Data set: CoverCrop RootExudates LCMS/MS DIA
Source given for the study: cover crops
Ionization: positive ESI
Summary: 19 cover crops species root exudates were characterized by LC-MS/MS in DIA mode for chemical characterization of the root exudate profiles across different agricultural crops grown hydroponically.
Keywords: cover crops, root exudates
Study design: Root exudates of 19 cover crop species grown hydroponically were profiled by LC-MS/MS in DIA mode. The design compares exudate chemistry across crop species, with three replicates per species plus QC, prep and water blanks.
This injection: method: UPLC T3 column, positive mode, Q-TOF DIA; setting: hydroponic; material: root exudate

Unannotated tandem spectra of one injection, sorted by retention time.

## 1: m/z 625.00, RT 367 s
# m/z,Relative
112.112,1.00
389.251,0.46
123.081,0.34
437.336,0.32
423.362,0.29
135.081,0.20
242.211,0.20
128.063,0.18
115.055,0.18
256.206,0.16
121.100,0.15
349.198,0.15
441.210,0.15
428.335,0.15

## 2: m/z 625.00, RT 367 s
# m/z,Relative
112.112,1.00
123.081,0.35
389.251,0.35
437.338,0.30
455.351,0.26
135.081,0.19
242.210,0.18
115.055,0.17
423.361,0.16
349.198,0.15
119.085,0.15
121.102,0.14
91.055,0.14
128.063,0.14

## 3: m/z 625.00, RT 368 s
# m/z,Relative
112.112,1.00
455.351,0.81
123.081,0.38
437.339,0.37
473.361,0.36
389.250,0.30
456.355,0.25
135.082,0.21
242.210,0.19
121.101,0.17
115.055,0.16
119.086,0.16
133.100,0.16
91.055,0.15

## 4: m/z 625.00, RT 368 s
# m/z,Relative
455.351,1.00
112.112,0.57
473.361,0.46
456.354,0.32
437.340,0.31
123.081,0.21
474.365,0.14
389.249,0.13
242.210,0.12
613.371,0.11
135.081,0.10
115.055,0.10
349.198,0.09
121.101,0.09

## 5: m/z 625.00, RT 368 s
# m/z,Relative
455.352,1.00
473.363,0.46
112.112,0.32
456.355,0.30
437.341,0.26
474.366,0.14
613.372,0.12
123.081,0.10
457.363,0.08
438.345,0.08
242.209,0.07
389.251,0.06
135.082,0.05
121.101,0.05

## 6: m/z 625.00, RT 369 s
# m/z,Relative
455.352,1.00
473.362,0.44
456.355,0.30
437.341,0.26
112.112,0.24
474.365,0.13
613.373,0.11
438.344,0.08
457.362,0.08
123.081,0.08
242.209,0.05
389.253,0.05
614.375,0.05
619.420,0.04

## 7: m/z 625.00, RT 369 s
# m/z,Relative
455.352,1.00
473.362,0.44
456.355,0.30
437.341,0.29
112.112,0.24
474.365,0.14
613.373,0.12
457.362,0.09
438.343,0.09
123.081,0.08
493.362,0.06
119.086,0.05
242.209,0.05
389.251,0.05

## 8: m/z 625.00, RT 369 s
# m/z,Relative
455.352,1.00
473.362,0.43
456.355,0.30
437.341,0.29
112.112,0.28
474.365,0.13
613.373,0.12
457.362,0.09
123.081,0.09
438.344,0.09
493.363,0.08
452.208,0.07
242.209,0.07
335.184,0.05

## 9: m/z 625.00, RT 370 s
# m/z,Relative
455.352,1.00
112.112,0.43
473.362,0.39
437.340,0.35
456.355,0.29
452.207,0.21
613.372,0.15
123.081,0.14
474.365,0.11
438.344,0.11
457.362,0.09
242.210,0.09
428.336,0.09
493.362,0.08

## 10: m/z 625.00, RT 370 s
# m/z,Relative
455.351,1.00
112.112,0.72
452.207,0.56
437.341,0.46
473.362,0.36
456.355,0.29
123.081,0.22
613.373,0.20
453.212,0.19
428.336,0.16
142.123,0.15
242.210,0.14
438.344,0.13
439.356,0.13

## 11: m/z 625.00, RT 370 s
# m/z,Relative
112.112,1.00
452.207,0.92
455.351,0.75
437.341,0.43
123.081,0.29
453.211,0.27
428.336,0.22
456.354,0.21
473.361,0.21
105.034,0.20
142.123,0.20
613.372,0.17
439.355,0.17
470.218,0.17

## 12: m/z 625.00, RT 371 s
# m/z,Relative
112.112,1.00
452.207,0.95
455.351,0.41
123.081,0.32
437.340,0.29
453.211,0.28
428.336,0.25
142.123,0.21
105.034,0.21
242.209,0.19
433.278,0.19
314.232,0.17
470.218,0.17
258.222,0.16
